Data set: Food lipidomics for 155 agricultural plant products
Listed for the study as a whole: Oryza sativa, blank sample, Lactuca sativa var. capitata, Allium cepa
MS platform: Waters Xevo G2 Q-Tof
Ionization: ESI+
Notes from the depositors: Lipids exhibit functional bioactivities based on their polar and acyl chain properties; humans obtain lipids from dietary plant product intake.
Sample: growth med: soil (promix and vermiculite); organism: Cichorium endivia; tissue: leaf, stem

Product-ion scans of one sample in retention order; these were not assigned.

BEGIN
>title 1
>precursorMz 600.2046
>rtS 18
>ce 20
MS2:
100.047,4% 107.047,84% 107.053,100% 108.046,12%
108.057,11% 109.031,7% 109.848,3% 127.037,7%
127.043,9% 133.024,2% 133.033,2% 145.051,2%
179.042,2% 187.076,2% 197.061,3% 208.059,2%
215.071,10% 216.065,2% 223.084,3% 233.079,14%
243.073,3% 261.073,7% 261.081,10% 262.087,6%
279.094,2% 282.128,2% 285.067,2% 313.108,2%
413.106,7% 413.124,12% 414.117,4% 414.139,3%
415.144,2% 565.156,7% 565.175,4% 566.161,2%
END

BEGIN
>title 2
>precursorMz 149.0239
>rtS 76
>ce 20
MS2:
106.907,100%
END

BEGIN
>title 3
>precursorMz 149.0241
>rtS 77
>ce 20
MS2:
117.596,100%
END

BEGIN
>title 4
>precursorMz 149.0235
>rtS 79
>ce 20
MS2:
101.780,100%
END

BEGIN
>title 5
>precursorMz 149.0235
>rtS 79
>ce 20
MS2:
124.102,100%
END

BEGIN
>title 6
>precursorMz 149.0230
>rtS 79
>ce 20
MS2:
121.532,100%
END

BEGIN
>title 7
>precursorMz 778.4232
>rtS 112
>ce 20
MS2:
109.028,1% 127.031,1% 127.039,9% 128.041,1%
136.129,1% 168.058,1% 169.080,2% 169.093,1%
181.088,2% 184.076,3% 209.016,1% 209.038,2%
209.079,100% 210.051,6% 210.071,4% 210.087,29%
210.125,1% 211.097,15% 212.085,1% 212.094,1%
212.110,4% 313.179,2% 314.176,1% 329.168,2%
331.162,3% 347.012,1% 351.141,3% 413.213,54%
414.109,1% 414.231,11% 414.903,2% 415.209,1%
429.116,1% 521.227,2% 743.392,2% 778.412,1%
END

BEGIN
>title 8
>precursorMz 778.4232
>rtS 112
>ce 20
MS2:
127.042,16% 139.078,2% 147.079,2% 181.085,2%
209.083,100% 209.253,1% 210.085,6% 211.098,13%
227.123,1% 229.099,2% 229.115,2% 293.096,1%
293.141,3% 331.171,5% 332.186,1% 413.170,1%
413.211,28% 413.227,15% 413.669,1% 413.876,12%
414.221,11% 415.207,3% 417.217,1% 420.964,1%
573.306,1% 616.308,1% 745.290,1% 763.368,1%
END

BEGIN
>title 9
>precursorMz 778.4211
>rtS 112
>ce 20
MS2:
109.022,5% 109.033,23% 127.022,4% 127.037,24%
127.045,23% 128.044,9% 191.072,4% 195.107,5%
209.075,87% 209.086,100% 210.089,38% 210.957,4%
211.095,37% 212.094,14% 212.108,4% 229.110,10%
293.148,8% 294.135,12% 295.045,6% 299.088,5%
311.156,4% 313.149,4% 313.171,21% 314.175,4%
315.158,3% 331.178,13% 401.292,5% 413.197,32%
413.220,71% 414.214,43% 432.910,4% 439.225,5%
440.198,5% 555.267,4% 743.393,3%
END

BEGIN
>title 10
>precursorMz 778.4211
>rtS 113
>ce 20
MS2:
109.029,9% 125.155,5% 127.040,35% 163.074,2%
167.061,2% 170.090,4% 179.108,4% 209.083,100%
210.085,3% 210.097,3% 211.093,24% 211.109,5%
211.953,3% 212.104,3% 213.103,2% 223.081,2%
227.092,4% 229.099,4% 235.064,2% 251.089,2%
265.043,2% 294.140,4% 311.165,2% 313.167,10%
331.171,2% 413.218,87% 413.255,3% 413.275,2%
414.167,2% 414.224,7% 415.200,2% 450.706,2%
468.896,2% 518.270,3% 590.394,2% 743.368,2%
END

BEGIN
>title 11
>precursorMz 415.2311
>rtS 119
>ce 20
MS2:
109.028,5% 126.105,4% 126.941,2% 127.039,100%
128.034,1% 128.044,1% 129.043,2% 183.100,2%
211.091,11% 211.098,7% 212.094,3% 298.691,3%
309.325,3%
END

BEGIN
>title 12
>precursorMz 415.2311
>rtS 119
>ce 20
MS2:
100.041,1% 109.027,2% 121.102,3% 126.990,1%
127.020,1% 127.041,100% 128.039,14% 129.043,3%
191.144,2% 211.098,10% 212.107,1% 246.139,1%
255.152,1% 359.749,1% 375.157,3% 401.259,1%
END

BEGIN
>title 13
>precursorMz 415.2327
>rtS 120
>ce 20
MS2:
109.031,3% 109.039,2% 127.041,100% 128.021,2%
128.038,5% 128.044,3% 197.884,2% 206.110,2%
211.091,13% 211.184,1%
END

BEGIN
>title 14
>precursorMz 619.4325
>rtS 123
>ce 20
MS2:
103.017,41% 107.088,29% 121.099,43% 128.046,27%
132.092,26% 133.098,77% 135.115,46% 145.100,79%
147.080,56% 149.102,61% 155.106,28% 155.115,28%
157.099,61% 159.119,45% 163.114,68% 169.107,56%
175.111,100% 175.149,42% 181.111,34% 181.123,32%
181.133,50% 182.124,81% 195.113,32% 197.139,36%
199.158,51% 203.144,28% 212.163,31% 213.137,37%
221.133,32% 221.157,61% 224.143,82% 225.155,37%
263.175,52% 315.210,46% 367.265,32% 515.666,33%
END

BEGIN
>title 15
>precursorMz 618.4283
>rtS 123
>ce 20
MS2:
107.090,30% 109.061,50% 119.088,45% 121.104,56%
123.081,37% 143.084,57% 145.101,33% 147.115,66%
155.118,41% 157.101,55% 159.107,40% 175.120,36%
181.129,44% 183.115,63% 196.858,26% 197.134,75%
204.162,25% 207.120,56% 214.137,35% 218.119,32%
221.153,41% 225.157,43% 227.187,26% 239.184,41%
263.169,25% 283.196,36% 303.218,33% 352.247,31%
354.255,29% 376.276,26% 498.309,39% 565.411,100%
582.416,89% 600.426,43% 602.441,30% 618.420,75%
END

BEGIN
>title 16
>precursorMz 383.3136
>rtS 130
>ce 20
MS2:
117.093,43% 147.086,66% 155.142,95% 156.146,41%
166.069,57% 169.026,41% 247.235,77% 307.303,45%
364.193,100%
END

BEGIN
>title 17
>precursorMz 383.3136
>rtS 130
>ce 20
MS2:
121.104,69% 121.117,59% 137.131,73% 155.122,41%
155.140,100% 156.146,61% 173.115,45% 290.213,47%
END

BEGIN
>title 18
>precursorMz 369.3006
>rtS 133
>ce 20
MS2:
105.068,11% 107.088,27% 107.095,16% 108.099,16%
109.099,25% 109.106,24% 111.115,19% 111.123,58%
121.100,46% 121.108,45% 122.103,57% 122.111,29%
123.114,28% 123.122,100% 125.107,18% 135.115,54%
135.129,18% 137.137,25% 149.096,30% 149.131,51%
155.157,12% 179.949,14% 181.159,21% 182.999,16%
199.199,12% 205.203,19% 275.275,52% 293.291,13%
END

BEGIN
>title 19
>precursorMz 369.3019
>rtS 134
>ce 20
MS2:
107.088,100% 108.098,13% 109.101,63% 110.100,13%
111.082,18% 121.100,43% 123.121,13% 125.100,13%
135.120,76% 149.109,19% 149.123,28% 150.136,23%
163.113,19% 163.142,19% 177.165,22% 205.183,21%
219.206,19% 220.226,16% 224.198,19% 275.292,26%
293.280,16% 295.285,15% 297.977,17%
END

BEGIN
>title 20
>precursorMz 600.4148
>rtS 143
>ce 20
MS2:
107.087,26% 119.087,100% 121.101,92% 133.102,37%
135.079,38% 143.087,29% 145.097,37% 145.107,25%
147.119,28% 151.080,21% 155.088,19% 159.117,50%
163.103,66% 167.088,28% 167.111,37% 173.135,31%
179.109,19% 181.095,25% 181.123,19% 183.121,29%
185.123,47% 197.135,19% 199.146,31% 203.151,35%
207.113,19% 208.123,19% 209.130,20% 211.149,21%
221.158,40% 222.161,18% 223.148,21% 224.159,20%
225.177,19% 233.150,25% 235.149,34% 255.176,21%
END

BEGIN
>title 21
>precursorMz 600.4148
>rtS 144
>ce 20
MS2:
105.072,27% 107.084,100% 119.086,62% 121.101,35%
133.102,55% 143.087,32% 145.103,67% 147.082,30%
157.103,50% 159.117,61% 167.108,91% 171.117,36%
173.130,33% 175.111,21% 175.151,24% 181.102,33%
183.118,50% 185.131,21% 186.138,24% 197.137,30%
199.115,26% 199.152,37% 201.167,36% 209.132,40%
210.147,48% 211.150,23% 215.137,26% 221.153,46%
223.146,47% 227.144,20% 233.149,21% 233.160,52%
249.163,22% 255.177,48% 266.174,22% 407.284,26%
END

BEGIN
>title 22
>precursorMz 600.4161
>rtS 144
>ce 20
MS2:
105.073,64% 107.079,24% 107.086,57% 119.087,44%
121.103,82% 133.104,42% 143.092,77% 145.102,73%
147.118,19% 149.097,31% 157.099,100% 159.113,25%
159.119,53% 160.078,20% 161.101,49% 167.106,25%
171.114,21% 173.101,43% 183.122,37% 185.132,61%
187.109,20% 209.127,45% 211.157,20% 221.151,20%
221.161,22% 223.144,36% 225.160,25% 233.147,26%
233.157,27% 234.162,24% 235.145,27% 237.167,22%
255.173,46% 265.197,23% 275.173,25% 345.258,24%
END

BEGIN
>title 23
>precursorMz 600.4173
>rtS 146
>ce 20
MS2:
107.088,56% 109.103,54% 119.085,63% 121.105,100%
123.085,27% 125.102,24% 131.085,30% 133.103,34%
135.091,25% 145.102,87% 147.123,54% 157.101,42%
157.108,56% 159.119,50% 165.094,29% 167.110,77%
169.100,51% 171.120,51% 177.132,23% 183.116,66%
185.134,51% 195.115,82% 197.139,32% 199.136,29%
199.151,46% 209.135,45% 213.135,72% 221.145,50%
233.157,47% 235.149,26% 237.164,26% 249.168,29%
253.143,46% 255.175,53% 267.327,27% 269.190,24%
END

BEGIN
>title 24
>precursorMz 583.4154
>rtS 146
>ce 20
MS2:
109.099,17% 119.093,45% 121.102,27% 131.090,22%
133.106,49% 142.085,35% 143.090,26% 145.103,37%
158.112,18% 159.122,38% 161.133,17% 165.097,16%
167.088,15% 167.109,32% 170.107,23% 171.107,27%
172.121,17% 173.128,26% 183.121,18% 193.113,17%
195.113,30% 199.149,15% 208.112,20% 209.160,16%
212.154,20% 221.148,63% 224.149,16% 228.178,15%
234.138,25% 238.133,35% 277.204,17% 283.209,16%
297.164,27% 350.252,35% 375.255,21% 583.407,100%
END

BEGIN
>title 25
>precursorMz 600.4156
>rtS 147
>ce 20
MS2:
105.074,33% 107.088,35% 109.092,86% 109.106,25%
119.091,42% 121.101,100% 131.086,30% 133.104,39%
143.086,43% 145.100,63% 147.121,28% 157.106,81%
159.119,73% 163.116,25% 167.110,53% 170.110,26%
171.120,38% 173.134,25% 182.072,31% 183.113,42%
185.134,33% 186.129,30% 195.118,33% 197.130,36%
197.142,21% 201.124,25% 209.145,22% 210.134,21%
213.162,19% 221.156,27% 226.139,19% 233.159,42%
234.146,20% 255.177,35% 278.157,20% 293.195,23%
END

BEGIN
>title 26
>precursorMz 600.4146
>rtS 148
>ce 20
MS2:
105.069,24% 107.090,48% 109.101,41% 119.087,35%
121.103,100% 135.079,24% 142.077,24% 143.088,24%
145.103,96% 146.104,29% 147.116,35% 149.101,25%
150.098,36% 155.089,42% 157.102,58% 159.119,47%
161.103,39% 165.090,50% 167.105,43% 171.117,81%
175.112,24% 175.146,35% 185.134,49% 187.145,31%
195.117,39% 197.131,30% 209.133,63% 211.153,23%
213.131,24% 221.153,30% 235.147,27% 245.146,23%
247.150,40% 255.173,35% 281.185,22% 333.215,23%
END

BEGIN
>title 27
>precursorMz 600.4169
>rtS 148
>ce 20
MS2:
105.061,27% 107.086,63% 119.088,67% 121.104,82%
125.099,27% 131.087,36% 133.101,89% 142.077,29%
145.102,95% 157.101,66% 159.117,52% 159.124,45%
167.104,100% 167.110,41% 169.095,36% 171.116,34%
173.094,34% 175.153,54% 181.106,23% 185.136,26%
195.118,65% 197.135,52% 207.122,30% 209.129,37%
211.148,83% 213.168,23% 215.142,36% 221.137,25%
221.158,28% 223.143,23% 233.159,43% 234.159,41%
247.153,28% 256.114,36% 299.211,29% 409.207,40%
END

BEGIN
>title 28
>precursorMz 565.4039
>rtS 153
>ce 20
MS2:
105.067,16% 107.088,21% 121.105,16% 125.061,11%
143.089,25% 145.104,15% 149.096,14% 156.097,27%
157.094,16% 157.104,30% 158.109,13% 159.117,21%
165.093,23% 168.099,16% 169.096,11% 171.117,20%
171.127,12% 172.134,16% 173.143,33% 181.128,100%
182.105,43% 184.076,80% 185.125,12% 193.103,12%
195.116,17% 207.109,20% 207.121,16% 211.154,13%
221.134,21% 221.154,11% 231.134,20% 246.151,12%
249.172,19% 287.160,12% 299.206,15% 381.257,37%
END

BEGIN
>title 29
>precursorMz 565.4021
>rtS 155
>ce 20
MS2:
105.069,19% 111.082,13% 119.085,31% 124.999,23%
129.074,11% 130.085,17% 132.092,25% 133.107,18%
145.102,19% 147.120,16% 157.087,21% 159.122,22%
163.117,29% 165.095,21% 167.088,14% 169.102,25%
171.115,14% 171.129,16% 173.139,12% 181.128,74%
183.113,14% 184.075,100% 185.137,18% 186.132,12%
191.109,13% 195.112,26% 199.149,20% 210.147,19%
221.146,22% 249.160,14% 253.196,12% 295.199,24%
317.228,11% 325.183,13% 467.380,11% 565.407,45%
END

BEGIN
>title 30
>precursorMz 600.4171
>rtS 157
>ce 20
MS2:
105.072,42% 107.085,28% 109.105,32% 113.095,81%
119.090,64% 121.100,100% 123.081,34% 133.098,68%
135.082,35% 135.112,28% 143.092,33% 145.101,66%
151.076,25% 157.102,66% 158.109,28% 159.111,77%
167.111,84% 169.100,32% 171.112,34% 171.123,29%
173.132,27% 181.110,33% 185.128,42% 185.138,31%
196.128,32% 197.134,49% 203.139,31% 209.136,34%
221.134,60% 221.148,26% 221.157,32% 233.158,53%
249.168,27% 297.176,52% 299.193,26% 600.421,27%
END

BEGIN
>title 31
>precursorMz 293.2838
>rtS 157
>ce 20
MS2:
108.093,97% 108.909,49% 109.106,46% 121.104,62%
122.111,72% 131.089,51% 276.277,100% 293.283,69%
END

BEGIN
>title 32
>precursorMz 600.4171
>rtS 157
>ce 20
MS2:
105.071,60% 108.091,37% 109.103,55% 119.086,53%
121.101,49% 131.089,70% 133.098,36% 137.099,40%
143.084,39% 147.084,34% 157.103,45% 167.106,79%
167.115,31% 169.102,81% 170.111,47% 171.115,35%
171.124,34% 175.114,29% 185.136,34% 189.122,29%
195.123,28% 207.114,32% 209.137,73% 221.158,100%
223.154,41% 233.151,30% 234.157,46% 237.156,32%
277.192,34% 285.170,33% 312.224,29% 358.258,48%
365.246,30% 371.226,35% 444.485,38% 583.412,32%
END

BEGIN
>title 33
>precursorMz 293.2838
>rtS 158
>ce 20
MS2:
109.101,49% 111.080,100% 113.097,51% 123.118,49%
124.114,54% 135.120,57% 149.031,51% 177.168,49%
197.197,76% 233.218,49%
END

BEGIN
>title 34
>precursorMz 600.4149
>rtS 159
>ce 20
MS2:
105.072,27% 119.081,19% 119.090,26% 121.100,55%
123.075,22% 123.085,26% 133.101,24% 135.081,22%
135.120,17% 137.091,37% 145.101,65% 145.110,37%
147.080,18% 151.075,18% 155.087,34% 157.102,49%
159.118,66% 165.084,100% 167.103,77% 171.115,25%
173.127,18% 173.136,19% 175.113,30% 183.119,65%
185.136,31% 197.129,46% 199.147,22% 203.144,21%
209.129,62% 211.152,17% 221.139,21% 221.152,42%
221.162,50% 223.152,22% 237.152,18% 247.157,18%
END

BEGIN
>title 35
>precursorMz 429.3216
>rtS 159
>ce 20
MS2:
107.088,50% 109.098,33% 110.107,56% 111.085,10%
111.126,13% 113.092,10% 121.101,100% 121.109,37%
122.101,13% 123.111,34% 123.117,20% 125.097,14%
125.105,10% 135.106,10% 135.120,47% 137.127,43%
145.102,19% 149.131,19% 161.095,12% 162.917,10%
164.160,16% 167.136,22% 179.178,10% 183.167,11%
191.102,12% 199.154,15% 205.195,19% 275.262,40%
275.290,14% 277.278,28% 293.271,74% 293.290,27%
294.290,22% 303.325,14% 321.311,13% 322.321,12%
END

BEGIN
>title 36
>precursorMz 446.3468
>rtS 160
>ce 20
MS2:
107.083,49% 109.063,12% 109.101,11% 110.102,14%
110.111,14% 121.100,78% 123.112,19% 124.123,13%
135.119,53% 137.130,11% 139.115,14% 149.136,12%
164.128,11% 165.888,24% 181.167,16% 193.190,92%
195.181,16% 207.207,17% 223.203,22% 235.247,11%
275.276,60% 276.272,51% 277.275,12% 285.197,19%
293.284,100% 294.289,27%
END

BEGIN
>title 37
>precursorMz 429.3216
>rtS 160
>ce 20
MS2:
107.081,100% 122.105,19% 123.112,27% 123.120,31%
130.081,20% 135.121,86% 147.116,21% 149.142,17%
150.130,25% 153.123,42% 171.175,19% 210.135,25%
225.111,20% 275.285,68% 276.297,40% 277.232,19%
293.294,84% 321.293,25%
END

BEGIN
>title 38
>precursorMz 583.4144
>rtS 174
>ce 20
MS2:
109.104,22% 119.087,59% 131.088,57% 145.098,35%
146.100,23% 147.123,17% 151.080,20% 157.108,17%
158.109,16% 159.121,42% 171.120,44% 173.132,53%
175.146,22% 183.131,16% 189.129,27% 196.121,41%
197.139,45% 198.094,35% 198.138,23% 207.144,23%
211.148,40% 221.150,50% 233.154,18% 236.170,26%
253.156,20% 254.169,30% 263.182,25% 273.166,50%
339.191,17% 355.259,20% 377.230,23% 385.246,55%
403.309,25% 425.261,19% 425.312,17% 491.362,100%
END

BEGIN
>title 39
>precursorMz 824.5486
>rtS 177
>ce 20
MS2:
107.086,16% 109.092,27% 111.125,44% 121.091,31%
121.101,17% 135.115,13% 147.115,19% 149.136,15%
155.116,10% 173.137,18% 190.144,10% 209.133,12%
210.138,14% 219.169,11% 241.198,12% 257.199,12%
259.203,32% 259.218,11% 261.227,12% 262.087,10%
269.181,15% 275.198,14% 329.247,13% 329.278,12%
333.246,14% 333.261,10% 335.257,100% 336.204,10%
336.261,28% 529.390,16% 530.384,14% 569.420,14%
593.444,15% 611.450,40% 611.478,54% 612.475,28%
END

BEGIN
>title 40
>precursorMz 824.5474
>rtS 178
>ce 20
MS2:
100.079,53% 107.079,29% 109.024,55% 109.105,23%
119.085,26% 121.102,46% 133.101,50% 135.080,20%
145.100,30% 147.123,72% 171.099,20% 173.130,19%
184.074,28% 195.134,28% 259.209,50% 260.203,68%
261.223,53% 262.197,22% 287.207,32% 333.247,44%
334.234,18% 335.242,21% 335.258,100% 336.251,26%
347.416,29% 349.236,24% 439.238,22% 529.381,49%
530.405,18% 549.353,25% 609.452,25% 611.460,64%
612.460,53% 683.539,26% 702.557,19% 824.541,32%
END
